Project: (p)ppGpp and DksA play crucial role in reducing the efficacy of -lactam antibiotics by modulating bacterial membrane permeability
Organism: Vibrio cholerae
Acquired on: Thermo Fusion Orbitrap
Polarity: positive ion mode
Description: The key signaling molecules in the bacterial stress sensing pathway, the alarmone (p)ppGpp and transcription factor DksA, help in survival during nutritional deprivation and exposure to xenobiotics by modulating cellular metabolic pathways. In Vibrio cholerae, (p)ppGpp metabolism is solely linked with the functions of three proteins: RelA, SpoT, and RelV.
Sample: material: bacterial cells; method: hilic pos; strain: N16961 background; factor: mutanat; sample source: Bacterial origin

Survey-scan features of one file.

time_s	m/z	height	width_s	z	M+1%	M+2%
8	446.591	5.0e3	41	-	-	-
8	680.398	4.8e3	39	-	-	-
8	200.184	4.6e3	9	-	-	-
8	226.159	4.4e3	16	-	-	-
8	405.694	4.3e3	11	-	-	-
10	491.268	5.2e3	48	-	-	-
11	881.463	5.1e3	41	-	-	-
11	98.060	4.5e3	11	-	-	-
13	553.369	5.4e3	41	-	-	-
15	174.160	3.0e4	41	-	-	-
17	912.378	6.6e3	44	-	-	-
17	884.594	4.2e3	19	-	-	-
19	107.070	5.9e3	41	-	-	-
19	112.076	4.8e3	34	-	-	-
20	276.253	6.5e3	43	-	-	-
20	338.342	4.5e3	39	-	-	-
22	967.178	4.8e3	34	-	-	-
22	778.813	4.3e3	19	-	-	-
22	139.070	4.2e3	21	-	-	-
24	451.173	5.2e3	7	-	-	-
24	839.604	5.1e3	39	-	-	-
24	936.266	4.6e3	34	-	-	-
24	897.438	4.4e3	18	-	-	-
26	988.107	5.4e3	30	-	-	-
26	99.117	4.7e3	9	-	-	-
29	823.705	4.7e3	28	-	-	-
29	752.333	4.6e3	37	-	-	-
31	629.489	5.0e3	28	-	-	-
31	399.251	4.5e3	16	-	-	-
31	614.450	4.3e3	16	-	-	-
31	532.440	4.2e3	19	-	-	-
33	706.354	5.9e3	14	-	-	-
33	754.926	5.8e3	25	-	-	-
33	267.172	4.8e3	32	-	-	-
35	760.220	6.1e3	39	-	-	-
35	388.342	5.1e3	34	-	-	-
35	923.321	4.9e3	14	-	-	-
35	566.478	4.5e3	21	-	-	-
35	461.057	4.4e3	12	-	-	-
36	894.408	5.0e3	28	-	-	-
36	101.096	4.3e3	21	-	-	-
36	782.808	4.2e3	44	-	-	-
36	299.054	4.2e3	12	-	-	-
38	907.424	5.2e3	23	-	-	-
38	306.272	4.9e3	21	-	-	-
40	141.913	5.2e3	28	-	-	-
40	524.307	4.9e3	19	-	-	-
40	784.280	4.5e3	9	-	-	-
40	538.163	4.4e3	23	-	-	-
40	802.776	4.2e3	19	-	-	-
42	481.624	5.2e3	14	-	-	-
42	262.180	5.1e3	19	-	-	-
42	805.734	5.0e3	35	-	-	-
42	865.663	4.6e3	14	-	-	-
42	659.440	4.3e3	23	-	-	-
42	612.182	4.1e3	11	-	-	-
43	113.060	4.7e3	14	-	-	-
45	467.168	5.5e3	25	-	-	-
45	829.622	5.5e3	21	-	-	-
45	290.269	5.4e3	28	-	-	-
45	888.416	4.7e3	34	-	-	-
47	226.180	5.2e3	44	-	-	-
49	221.138	4.6e3	18	-	-	-
49	190.823	4.5e3	21	-	-	-
49	933.308	4.3e3	9	-	-	-
50	123.092	5.1e3	27	-	-	-
52	401.152	4.1e4	7	-	-	-
52	701.410	1.5e4	5	-	-	-
54	563.206	2.4e4	9	-	-	-
56	363.311	4.7e4	9	-	-	-
56	583.304	4.5e4	9	-	-	-
56	519.179	4.3e4	9	-	-	-
56	406.234	4.1e4	9	-	-	-
56	708.517	3.0e4	9	1	31	-
58	777.540	5.4e4	7	-	-	-
58	603.536	5.2e4	7	-	-	-
58	762.528	4.9e4	7	-	-	-
58	771.478	2.1e4	9	-	-	-
59	731.427	5.8e4	7	1	50	-
59	311.258	3.8e4	7	-	-	-
59	685.485	3.7e4	7	-	-	-
61	474.321	1.1e4	9	-	-	-
65	390.239	5.0e4	11	-	-	-
65	430.210	3.9e4	9	-	-	-
65	797.413	3.2e4	9	-	-	-
66	410.220	5.5e4	7	-	-	-
66	662.475	4.7e4	7	-	-	-
66	328.321	2.8e4	7	-	-	-
68	374.244	4.7e4	9	-	-	-
70	634.419	3.9e4	5	-	-	-
72	429.191	5.7e4	7	-	-	-
72	297.133	3.7e4	7	-	-	-
72	802.526	3.0e4	7	-	-	-
72	269.128	2.8e4	11	-	-	-
74	447.251	4.4e4	7	-	-	-
74	139.915	4.2e4	7	-	-	-
74	464.228	3.5e4	7	-	-	-
74	846.051	3.0e4	7	-	-	-
74	923.639	2.9e4	7	-	-	-
74	730.380	2.4e4	7	-	-	-
74	123.080	2.1e4	7	-	-	-
74	832.536	1.8e4	11	-	-	-
75	843.584	5.1e4	7	2	114	-
75	641.777	4.8e4	5	-	-	-
75	680.807	4.3e4	5	-	-	-
75	666.465	3.9e4	5	-	-	-
75	336.202	3.4e4	7	-	-	-
75	357.131	3.1e4	7	-	-	-
75	181.028	2.3e4	11	-	-	-
75	287.780	1.7e4	7	-	-	-
77	774.528	5.3e4	7	-	-	-
77	403.173	4.4e4	9	-	-	-
79	702.507	4.6e4	7	-	-	-
79	575.503	1.7e4	9	-	-	-
81	226.180	4.9e4	5	-	-	-
81	585.375	4.3e4	5	-	-	-
81	523.332	3.5e4	7	-	-	-
81	710.473	3.5e4	9	-	-	-
81	763.492	3.3e4	7	-	-	-
81	712.489	2.9e4	7	-	-	-
82	533.340	5.4e4	5	-	-	-
82	738.448	5.3e4	7	2	110	-
82	401.262	4.9e4	5	-	-	-
82	746.497	4.9e4	9	1	41	-
82	692.406	4.9e4	7	-	-	-
82	409.283	4.9e4	12	-	-	-
82	482.324	4.8e4	5	-	-	-
82	315.134	4.5e4	7	-	-	-
82	346.223	4.5e4	7	-	-	-
82	604.527	4.5e4	5	-	-	-
82	643.406	4.4e4	5	-	-	-
82	740.464	4.4e4	7	-	-	-
82	423.275	4.3e4	5	-	-	-
82	274.201	4.3e4	5	-	-	-
82	467.302	4.1e4	5	-	-	-
82	764.403	3.7e4	9	-	-	-
82	680.486	3.6e4	9	-	-	-
82	722.497	3.5e4	9	-	-	-
82	511.327	3.5e4	7	-	-	-
82	604.354	3.4e4	7	-	-	-
82	834.549	3.3e4	7	-	-	-
82	872.544	3.1e4	12	-	-	-
82	316.321	2.8e4	7	-	-	-
82	421.260	2.7e4	5	-	-	-
82	555.354	2.6e4	7	-	-	-
82	338.246	2.5e4	7	-	-	-
82	621.393	2.5e4	7	-	-	-
82	665.420	2.0e4	7	-	-	-
82	577.869	1.9e4	7	-	-	-
82	333.145	1.9e4	11	-	-	-
84	242.284	5.7e4	5	-	-	-
84	388.254	5.4e4	7	-	-	-
84	258.279	5.2e4	7	-	-	-
84	707.583	5.0e4	7	1	71	-
84	682.874	4.5e4	7	2	73	-
84	638.847	4.4e4	7	2	51	-
84	594.821	4.2e4	5	-	-	-
84	660.861	4.1e4	9	-	-	-
84	300.202	3.8e4	19	-	-	-
84	696.438	3.8e4	7	-	-	-
84	705.388	3.2e4	7	-	-	-
84	572.808	3.1e4	7	-	-	-
84	530.205	3.0e4	5	-	-	-
84	365.157	2.9e4	9	-	-	-
84	649.312	2.4e4	5	-	-	-
84	693.338	2.4e4	5	-	-	-
84	736.432	2.2e4	7	-	-	-
84	585.288	2.2e4	7	-	-	-
84	581.256	1.6e4	5	-	-	-
86	239.149	3.0e4	12	-	-	-
86	321.131	2.7e4	11	-	-	-
86	518.819	1.9e4	7	-	-	-
86	528.782	1.5e4	9	-	-	-
86	316.176	1.1e4	16	-	-	-
88	285.229	4.0e4	12	-	-	-
88	265.131	2.7e4	12	-	-	-
88	277.105	2.6e4	14	-	-	-
88	340.259	2.6e4	14	-	-	-
88	453.344	2.2e4	16	-	-	-
88	344.266	1.7e4	19	-	-	-
88	256.176	1.5e4	14	-	-	-
88	721.506	1.2e4	18	-	-	-
88	759.457	1.2e4	11	-	-	-
88	146.081	1.0e4	9	-	-	-
88	176.875	9.1e3	12	-	-	-
90	174.160	5.6e4	16	-	-	-
90	288.253	3.8e4	27	-	-	-
90	195.123	3.8e4	14	-	-	-
90	233.079	3.2e4	12	-	-	-
90	136.062	2.5e4	27	-	-	-
90	566.428	1.7e4	7	-	-	-
90	289.141	1.0e4	20	-	-	-
90	138.091	9.6e3	12	-	-	-
90	450.611	4.8e3	14	-	-	-
91	336.691	5.5e4	18	-	-	-
91	245.186	2.6e4	16	-	-	-
91	138.938	2.2e4	25	-	-	-
91	299.198	2.1e4	30	-	-	-
91	173.128	1.7e4	20	-	-	-
91	392.652	1.6e4	19	-	-	-
91	164.093	1.5e4	12	-	-	-
91	218.943	1.5e4	27	-	-	-
91	618.444	1.2e4	14	-	-	-
91	452.608	1.0e4	18	-	-	-
91	505.184	9.3e3	14	-	-	-
91	528.538	8.1e3	14	-	-	-
91	636.416	7.9e3	14	-	-	-
91	632.421	7.1e3	12	-	-	-
91	211.084	5.9e3	11	-	-	-
91	372.658	5.8e3	12	-	-	-
91	231.182	5.5e3	7	-	-	-
91	299.094	5.2e3	14	-	-	-
91	564.480	4.8e3	12	-	-	-
91	556.491	4.7e3	12	-	-	-
93	296.135	4.3e4	21	-	-	-
93	313.214	3.1e4	21	-	-	-
93	394.649	2.9e4	18	-	-	-
93	470.579	2.6e4	18	-	-	-
93	264.755	2.4e4	19	-	-	-
93	486.553	2.4e4	21	-	-	-
93	124.052	1.9e4	14	-	-	-
93	189.052	1.9e4	12	-	-	-
93	560.486	1.8e4	14	-	-	-
93	544.512	1.8e4	18	-	-	-
93	116.891	1.5e4	21	-	-	-
93	620.442	1.3e4	14	-	-	-
93	482.559	1.1e4	14	-	-	-
93	616.447	1.1e4	12	-	-	-
93	634.418	1.1e4	14	-	-	-
93	526.540	8.6e3	14	-	-	-
93	587.505	8.6e3	9	-	-	-
93	530.535	8.1e3	14	-	-	-
93	548.507	7.8e3	14	-	-	-
93	94.930	7.7e3	14	-	-	-
93	676.403	6.9e3	11	-	-	-
93	119.060	6.5e3	14	-	-	-
93	284.805	6.5e3	11	-	-	-
93	184.144	6.5e3	23	-	-	-
93	571.531	6.4e3	12	-	-	-
93	118.086	6.2e3	28	-	-	-
93	604.468	6.1e3	11	-	-	-
93	585.508	5.7e3	11	-	-	-
93	107.070	5.4e3	23	-	-	-
93	266.753	5.3e3	12	-	-	-
93	974.131	5.2e3	7	-	-	-
93	454.347	5.1e3	11	-	-	-
93	357.240	4.3e3	12	-	-	-
95	320.717	2.9e4	19	-	-	-
95	396.647	2.8e4	18	-	-	-
95	468.582	2.7e4	18	-	-	-
95	130.159	1.7e4	55	-	-	-
95	139.915	1.7e4	16	-	-	-
95	472.576	1.6e4	18	-	-	-
95	562.483	1.6e4	14	-	-	-
95	363.710	1.5e4	14	-	-	-
95	371.316	1.4e4	30	-	-	-
95	558.489	1.3e4	14	-	-	-
95	151.097	1.3e4	21	-	-	-
95	340.685	1.3e4	16	-	-	-
95	466.584	1.2e4	14	-	-	-
95	159.113	9.4e3	21	-	-	-
95	692.377	9.1e3	12	-	-	-
95	694.374	8.8e3	12	-	-	-
95	345.739	8.1e3	14	-	-	-
95	134.081	7.6e3	9	-	-	-
95	710.348	7.3e3	9	-	-	-
95	365.707	7.2e3	14	-	-	-
95	220.902	7.1e3	12	-	-	-
95	419.671	6.9e3	11	-	-	-
95	304.743	6.0e3	18	-	-	-
95	308.850	5.9e3	14	-	-	-
95	118.123	5.5e3	35	-	-	-
95	556.275	5.1e3	16	-	-	-
97	484.254	3.6e4	35	-	-	-
97	338.688	3.5e4	18	-	-	-
97	234.917	3.4e4	25	-	-	-
97	410.623	2.9e4	18	-	-	-
97	244.787	2.0e4	19	-	-	-
97	318.720	2.0e4	19	-	-	-
97	322.714	1.9e4	19	-	-	-
97	488.550	1.7e4	14	-	-	-
97	69.045	1.7e4	12	-	-	-
97	361.713	1.3e4	14	-	-	-
97	490.265	1.3e4	46	-	-	-
97	398.644	1.1e4	18	-	-	-
97	454.605	1.0e4	14	-	-	-
97	421.668	9.0e3	14	-	-	-
97	818.360	8.6e3	35	-	-	-
97	435.645	7.6e3	12	-	-	-
97	297.240	7.6e3	21	-	-	-
97	490.548	7.0e3	14	-	-	-
97	564.338	7.0e3	34	-	-	-
97	569.534	6.5e3	11	-	-	-
97	271.806	6.4e3	11	-	-	-
97	992.102	6.3e3	11	-	-	-
97	137.133	6.0e3	44	-	-	-
97	337.314	6.0e3	44	-	-	-
97	540.517	5.9e3	12	-	-	-
97	354.226	5.4e3	14	-	-	-
97	172.153	4.8e3	9	-	-	-
97	287.222	4.8e3	21	-	-	-
97	136.105	4.2e3	11	-	-	-
98	334.693	3.5e4	18	-	-	-
98	484.556	3.0e4	18	-	-	-
98	412.621	2.8e4	18	-	-	-
98	231.099	2.1e4	37	-	-	-
98	546.509	1.5e4	14	-	-	-
98	542.514	1.5e4	20	-	-	-
98	287.780	1.4e4	14	-	-	-
98	289.777	1.3e4	14	-	-	-
98	437.642	1.3e4	12	-	-	-
98	446.239	1.1e4	32	-	-	-
98	248.781	1.1e4	16	-	-	-
98	495.601	9.5e3	11	-	-	-
98	511.575	9.2e3	14	-	-	-
98	513.572	8.3e3	12	-	-	-
98	439.640	8.0e3	14	-	-	-
98	380.673	7.8e3	14	-	-	-
98	602.471	7.8e3	14	-	-	-
98	236.915	7.7e3	16	-	-	-
98	497.598	6.4e3	14	-	-	-
98	402.212	6.2e3	25	-	-	-
98	349.733	5.6e3	9	-	-	-
98	502.244	5.2e3	27	-	-	-
98	280.163	5.1e3	14	-	-	-
98	664.457	4.8e3	23	-	-	-
98	643.466	4.6e3	9	-	-	-
98	493.604	4.5e3	11	-	-	-
100	262.758	4.7e4	19	-	-	-
100	260.761	4.5e4	19	-	-	-
100	114.894	3.7e4	23	-	-	-
100	186.828	2.6e4	19	-	-	-
100	246.784	2.1e4	19	-	-	-
100	408.626	1.9e4	21	-	-	-
100	122.925	1.9e4	23	-	-	-
100	188.825	1.5e4	18	-	-	-
100	414.618	1.4e4	14	-	-	-
100	271.131	1.3e4	30	-	-	-
100	213.847	1.2e4	14	-	-	-
100	81.017	1.1e4	16	-	-	-
100	378.675	9.9e3	16	-	-	-
100	170.854	8.6e3	16	-	-	-
100	927.317	8.0e3	14	-	-	-
100	202.217	7.6e3	35	-	-	-
100	413.217	6.8e3	27	-	-	-
100	297.139	6.8e3	11	-	-	-
100	905.427	6.6e3	9	-	-	-
100	324.711	6.4e3	11	-	-	-
100	276.254	6.2e3	20	-	-	-
100	256.264	6.2e3	37	-	-	-
100	423.666	6.1e3	12	-	-	-
100	452.322	6.1e3	32	-	-	-
100	537.166	5.9e3	30	-	-	-
100	480.281	5.8e3	12	-	-	-
100	269.100	5.8e3	27	-	-	-
100	456.603	5.5e3	14	-	-	-
100	252.181	5.5e3	41	-	-	-
100	222.796	5.4e3	12	-	-	-
100	158.096	4.7e3	39	-	-	-
102	192.159	4.6e4	21	1	11	-
102	299.100	4.0e4	23	-	-	-
102	861.570	1.8e4	9	-	-	-
102	859.573	1.7e4	9	-	-	-
102	300.093	1.6e4	21	-	-	-
102	96.922	1.4e4	23	-	-	-
102	824.666	1.4e4	7	-	-	-
102	901.432	1.3e4	9	-	-	-
102	297.058	1.3e4	34	-	-	-
102	864.528	1.2e4	14	-	-	-
102	866.525	1.2e4	12	-	-	-
102	843.599	1.2e4	12	-	-	-
102	485.258	1.2e4	30	-	-	-
102	863.567	1.1e4	9	-	-	-
102	880.502	1.1e4	16	-	-	-
102	885.458	1.0e4	14	-	-	-
102	884.497	1.0e4	11	-	-	-
102	882.499	9.9e3	18	-	-	-
102	841.602	9.6e3	11	-	-	-
102	903.429	9.5e3	14	-	-	-
102	929.314	8.9e3	14	-	-	-
102	878.505	8.8e3	11	-	-	-
102	887.455	8.8e3	16	-	-	-
102	868.522	8.7e3	14	-	-	-
102	534.291	8.2e3	39	-	-	-
102	862.531	7.4e3	14	-	-	-
102	368.242	6.5e3	37	-	-	-
102	611.185	5.1e3	23	-	-	-
104	796.785	5.4e4	7	-	-	-
104	798.782	5.0e4	7	-	-	-
104	779.849	4.7e4	7	-	-	-
104	794.787	4.6e4	7	-	-	-
104	800.779	3.9e4	5	-	-	-
104	771.861	3.6e4	7	-	-	-
104	817.714	3.5e4	7	-	-	-
104	819.711	3.4e4	7	-	-	-
104	815.717	2.8e4	7	-	-	-
104	838.643	2.0e4	9	-	-	-
104	821.708	1.9e4	9	-	-	-
104	840.640	1.9e4	9	-	-	-
104	759.881	1.9e4	7	-	-	-
